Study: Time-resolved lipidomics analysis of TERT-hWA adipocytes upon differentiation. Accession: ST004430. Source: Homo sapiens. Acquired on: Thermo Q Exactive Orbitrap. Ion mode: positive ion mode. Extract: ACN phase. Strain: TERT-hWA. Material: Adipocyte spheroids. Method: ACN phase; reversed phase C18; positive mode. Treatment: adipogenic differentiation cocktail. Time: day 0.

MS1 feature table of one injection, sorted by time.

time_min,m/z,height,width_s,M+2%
11.23,360.2378,3.7e4,24,-
11.23,744.5904,3.6e4,30,-
11.27,560.4719,1.0e5,16,-
11.27,876.5705,7.6e4,40,-
11.32,520.5091,7.6e4,11,-
11.32,760.6583,7.0e4,29,-
11.32,415.1860,5.5e4,51,-
11.32,352.2334,4.8e4,499,-
11.32,409.2724,4.0e4,51,-
11.32,366.2641,3.7e4,35,-
11.32,422.3849,3.6e4,51,-
11.36,766.5363,6.4e4,13,-
11.36,918.5441,4.8e4,13,-
11.36,312.2529,4.1e4,153,-
11.36,560.4241,3.9e4,27,-
11.36,452.3374,3.8e4,29,-
11.36,312.2303,3.5e4,27,-
11.41,832.5839,1.2e5,27,-
11.41,294.2642,3.9e4,27,-
11.41,367.1733,3.8e4,24,-
11.41,278.1317,3.4e4,19,-
11.45,456.2304,5.6e4,538,-
11.45,740.5218,5.3e4,11,-
11.45,480.3539,3.7e4,43,-
11.45,480.1585,3.6e4,19,-
11.45,409.2340,3.5e4,21,-
11.45,448.3507,3.2e4,27,-
11.45,332.9996,3.2e4,19,-
11.50,756.5528,1.6e5,35,-
11.50,790.5319,8.9e4,11,-
11.50,794.5700,8.5e4,13,-
11.50,750.5604,6.5e4,56,-
11.50,373.1395,4.7e4,70,-
11.50,284.1862,4.4e4,137,-
11.50,379.2530,3.7e4,27,-
11.54,316.1754,4.3e4,139,-
11.54,309.2837,4.0e4,45,-
11.54,381.1889,3.6e4,48,-
11.54,308.2073,3.1e4,19,-
11.54,402.8249,3.0e4,19,-
11.58,276.1809,3.9e4,37,-
11.58,360.2376,3.6e4,21,-
11.58,265.1427,3.4e4,19,-
11.63,738.6241,6.8e4,11,-
11.63,546.3439,4.0e4,40,-
11.63,273.1389,3.9e4,16,-
11.67,450.3217,3.8e4,64,-
11.67,468.8154,3.4e4,24,-
11.72,443.3348,3.9e4,59,-
11.72,406.2445,3.1e4,16,-
11.76,360.3113,3.9e4,48,-
11.76,283.1757,3.6e4,43,-
11.81,776.5599,9.7e4,16,-
11.81,787.8420,4.3e4,27,-
11.85,393.2881,5.1e4,27,-
11.85,830.8087,4.1e4,35,-
11.89,949.7955,8.3e4,16,-
11.89,260.1940,4.0e4,11,-
11.94,596.6101,9.5e4,16,-
11.94,537.5789,8.3e4,13,-
11.94,462.1471,7.0e4,172,-
11.94,537.5705,5.8e4,11,-
11.94,480.1587,3.8e4,19,-
11.98,640.8347,6.0e4,249,-
11.98,630.8055,5.4e4,222,-
11.98,820.7791,4.0e4,32,-
11.98,366.2642,3.8e4,67,-
11.98,330.1702,3.8e4,45,-
11.98,536.8035,3.5e4,24,-
11.98,375.0668,3.3e4,67,-
12.03,712.2350,1.5e5,13,52
12.03,800.6171,1.1e5,37,-
12.03,532.5312,7.7e4,21,-
12.03,304.2122,5.4e4,243,-
12.03,476.9054,3.7e4,32,-
12.07,770.5700,1.3e5,16,-
12.07,376.0604,9.9e4,448,-
12.07,574.5181,6.4e4,11,-
12.07,367.1733,4.1e4,83,-
12.07,336.2383,4.1e4,59,-
12.12,1148.3277,1.1e5,11,-
12.12,744.5908,1.0e5,40,-
12.12,265.1424,4.3e4,64,-
12.12,373.0698,4.1e4,67,-
12.12,794.6063,4.0e4,27,-
12.12,276.8788,4.0e4,80,-
12.12,328.2484,3.5e4,38,-
12.16,733.6228,6.6e4,27,-
12.20,778.5754,1.3e5,16,-
12.20,774.5460,1.0e5,13,-
12.20,474.4888,6.2e4,16,-
12.20,733.5585,4.7e4,13,-
12.20,343.1732,4.0e4,30,-
12.20,390.2492,3.9e4,91,-
12.20,344.0351,3.9e4,16,-
12.20,320.2435,3.7e4,102,-
12.20,322.2955,3.7e4,64,-
12.20,330.2641,3.3e4,24,-
12.20,255.1210,3.2e4,19,-
12.25,724.4898,1.1e5,11,-
